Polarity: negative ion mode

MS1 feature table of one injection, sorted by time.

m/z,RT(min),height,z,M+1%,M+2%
288.072,1.45,4.7e1,-,-,-
354.068,1.45,3.7e1,-,-,-
1692.258,1.45,3.5e1,-,-,-
328.067,1.45,1.6e1,-,-,-
778.974,1.45,1.5e1,-,-,-
1332.208,1.45,1.4e1,-,-,-
1386.145,1.45,1.4e1,-,-,-
1050.138,1.45,9.1e0,-,-,-
637.111,1.46,7.2e1,-,-,-
764.035,1.46,4.3e1,-,-,-
760.037,1.46,4.3e1,-,-,-
687.088,1.46,3.8e1,-,-,-
455.992,1.46,3.4e1,-,-,-
816.985,1.46,3.1e1,-,-,-
716.015,1.46,2.1e1,-,-,-
1080.079,1.47,2.9e1,-,-,-
1424.122,1.47,2.8e1,-,-,-
160.007,1.47,2.5e1,-,-,-
763.098,1.47,2.4e1,-,-,-
459.986,1.47,1.7e1,-,-,-
177.034,1.47,1.1e1,-,-,-
242.079,1.47,1.0e1,-,-,-
1407.158,1.47,9.1e0,-,-,-
143.049,1.48,5.5e1,-,-,-
128.038,1.48,5.5e1,-,-,-
210.094,1.48,5.2e1,-,-,-
720.026,1.48,5.1e1,-,-,-
428.952,1.48,4.2e1,-,-,-
179.050,1.48,3.9e1,-,-,-
160.012,1.48,3.5e1,-,-,-
723.040,1.48,2.3e1,-,-,-
180.002,1.48,1.9e1,-,-,-
891.952,1.48,1.5e1,-,-,-
153.071,1.48,7.9e0,-,-,-
1384.133,1.49,3.2e1,-,-,-
840.112,1.49,3.1e1,-,-,-
452.955,1.49,2.3e1,-,-,-
540.919,1.49,2.0e1,-,-,-
745.067,1.49,1.4e1,-,-,-
706.067,1.50,3.3e1,-,-,-
839.127,1.51,6.6e1,-,-,-
195.040,1.51,3.4e1,-,-,-
330.985,1.51,1.2e1,-,-,-
720.045,1.51,4.2e1,-,-,-
458.959,1.51,3.7e1,-,-,-
970.172,1.51,3.0e1,-,-,-
1690.298,1.51,2.2e1,-,-,-
388.044,1.51,1.6e1,-,-,-
359.626,1.52,4.5e1,-,-,-
1198.155,1.52,3.5e1,-,-,-
1382.160,1.52,1.9e1,-,-,-
359.772,1.53,4.6e1,-,-,-
410.948,1.53,3.2e1,-,-,-
111.010,1.53,2.9e1,-,-,-
493.960,1.54,4.9e1,-,-,-
191.020,1.54,3.2e1,-,-,-
620.019,1.54,2.1e1,-,-,-
780.982,1.54,1.3e1,-,-,-
743.021,1.55,5.5e1,-,-,-
362.172,1.55,1.3e1,-,-,-
1380.177,1.56,3.9e1,-,-,-
607.899,1.56,3.5e1,-,-,-
278.078,1.56,2.9e1,-,-,-
762.110,1.56,1.9e1,-,-,-
602.969,1.56,3.6e1,-,-,-
611.136,1.56,1.8e1,-,-,-
225.874,1.56,1.5e1,-,-,-
523.010,1.57,4.7e1,-,-,-
540.902,1.57,2.6e1,-,-,-
852.947,1.57,1.6e1,-,-,-
504.917,1.57,1.2e1,-,-,-
152.901,1.58,3.2e1,-,-,-
1138.008,1.58,3.2e1,-,-,-
410.942,1.58,2.7e1,-,-,-
1226.992,1.58,1.8e1,-,-,-
168.894,1.58,1.5e1,-,-,-
454.945,1.59,1.6e1,-,-,-
869.942,1.60,3.6e1,-,-,-
400.002,1.60,3.0e1,-,-,-
766.979,1.60,2.3e1,-,-,-
1182.926,1.60,1.1e1,-,-,-
428.958,1.61,5.8e1,-,-,-
891.177,1.61,3.8e1,-,-,-
361.326,1.61,3.1e1,-,-,-
835.985,1.61,1.7e1,-,-,-
821.162,1.61,8.1e0,-,-,-
345.918,1.62,7.0e1,-,-,-
609.917,1.62,1.5e1,-,-,-
455.986,1.62,3.2e1,-,-,-
482.916,1.62,2.0e1,-,-,-
1026.144,1.63,3.2e1,-,-,-
1528.011,1.63,2.8e1,-,-,-
1155.016,1.63,2.5e1,-,-,-
820.175,1.63,2.1e1,-,-,-
357.513,1.64,5.3e1,-,-,-
807.941,1.64,3.2e1,-,-,-
358.231,1.64,1.5e1,-,-,-
1168.969,1.65,1.6e1,-,-,-
842.950,1.65,1.2e1,-,-,-
1128.024,1.66,4.7e1,-,-,-
475.947,1.66,3.6e1,-,-,-
661.061,1.66,3.6e1,-,-,-
768.983,1.66,3.5e1,-,-,-
247.845,1.66,3.3e1,-,-,-
195.037,1.67,7.2e1,-,-,-
359.394,1.67,6.3e1,-,-,-
834.982,1.67,6.0e1,-,-,-
1025.157,1.67,1.9e1,-,-,-
734.086,1.67,1.3e1,-,-,-
195.978,1.67,5.9e1,-,-,-
1093.127,1.67,2.7e1,-,-,-
1512.003,1.67,1.9e1,-,-,-
820.154,1.67,1.8e1,-,-,-
763.984,1.67,1.7e1,-,-,-
356.967,1.67,1.6e1,-,-,-
1209.004,1.67,1.4e1,-,-,-
1492.058,1.67,1.2e1,-,-,-
359.621,1.68,6.3e1,-,-,-
850.936,1.68,5.9e1,-,-,-
870.949,1.68,5.7e1,-,-,-
180.000,1.68,5.0e1,-,-,-
1115.049,1.68,4.8e1,-,-,-
606.883,1.68,4.0e1,-,-,-
1137.013,1.68,3.7e1,-,-,-
260.024,1.68,3.3e1,-,-,-
266.899,1.68,3.3e1,-,-,-
528.955,1.68,2.7e1,-,-,-
1139.051,1.68,2.6e1,-,-,-
1250.214,1.68,2.4e1,-,-,-
970.181,1.68,2.3e1,-,-,-
483.911,1.68,2.3e1,-,-,-
484.911,1.68,1.9e1,-,-,-
163.989,1.68,1.4e1,-,-,-
497.996,1.68,1.4e1,-,-,-
853.927,1.68,1.3e1,-,-,-
607.912,1.69,7.4e1,-,-,-
227.025,1.69,6.7e1,-,-,-
1527.010,1.69,4.0e1,-,-,-
520.087,1.69,4.0e1,-,-,-
1098.073,1.69,3.2e1,-,-,-
836.995,1.69,3.0e1,-,-,-
485.909,1.69,2.7e1,-,-,-
163.063,1.69,2.4e1,-,-,-
243.015,1.69,2.0e1,-,-,-
363.544,1.69,1.6e1,-,-,-
128.931,1.69,1.5e1,-,-,-
134.982,1.69,1.5e1,-,-,-
388.056,1.69,1.3e1,-,-,-
767.980,1.70,7.2e1,-,-,-
797.019,1.70,6.7e1,-,-,-
527.963,1.70,6.6e1,-,-,-
360.541,1.70,5.0e1,-,-,-
765.987,1.70,4.4e1,1,46,-
1127.006,1.70,3.3e1,-,-,-
361.683,1.70,3.3e1,-,-,-
1226.988,1.70,2.8e1,-,-,-
1489.027,1.70,2.2e1,-,-,-
844.936,1.70,1.5e1,-,-,-
600.036,1.70,1.4e1,-,-,-
241.008,1.71,7.1e1,-,-,-
849.934,1.71,6.0e1,-,-,-
360.348,1.71,3.1e1,-,-,-
688.015,1.71,2.5e1,-,-,-
362.948,1.71,1.3e1,-,-,-
863.136,1.71,1.3e1,-,-,-
278.076,1.72,4.2e1,-,-,-
720.057,1.72,3.8e1,-,-,-
145.054,1.72,2.0e1,-,-,-
1459.125,1.72,2.0e1,-,-,-
1154.995,1.72,1.8e1,-,-,-
101.025,1.72,1.2e1,-,-,-
183.014,1.72,9.3e0,-,-,-
692.020,1.73,5.7e1,-,-,-
661.065,1.73,4.2e1,-,-,-
452.962,1.73,2.4e1,-,-,-
116.931,1.73,2.1e1,-,-,-
1531.019,1.73,1.7e1,-,-,-
246.857,1.73,1.0e1,-,-,-
162.900,1.73,8.1e0,-,-,-
452.950,1.73,2.8e1,-,-,-
546.873,1.73,1.8e1,-,-,-
330.986,1.73,1.6e1,-,-,-
744.016,1.73,1.4e1,-,-,-
1182.918,1.73,7.1e0,-,-,-
508.917,1.74,5.2e1,1,54,-
1137.027,1.74,2.7e1,-,-,-
399.999,1.74,2.4e1,-,-,-
1272.298,1.75,2.0e1,-,-,-
457.953,1.76,2.6e1,-,-,-
493.957,1.76,1.7e1,-,-,-
835.979,1.77,1.4e1,-,-,-
152.898,1.78,3.1e1,-,-,-
631.178,1.78,2.3e1,-,-,-
362.490,1.78,8.1e0,-,-,-
523.030,1.78,7.4e0,-,-,-
102.949,1.79,1.0e1,-,-,-
188.061,1.80,2.7e1,-,-,-
128.037,1.81,3.5e1,-,-,-
102.057,1.82,1.6e1,-,-,-
330.123,1.83,5.7e1,-,-,-
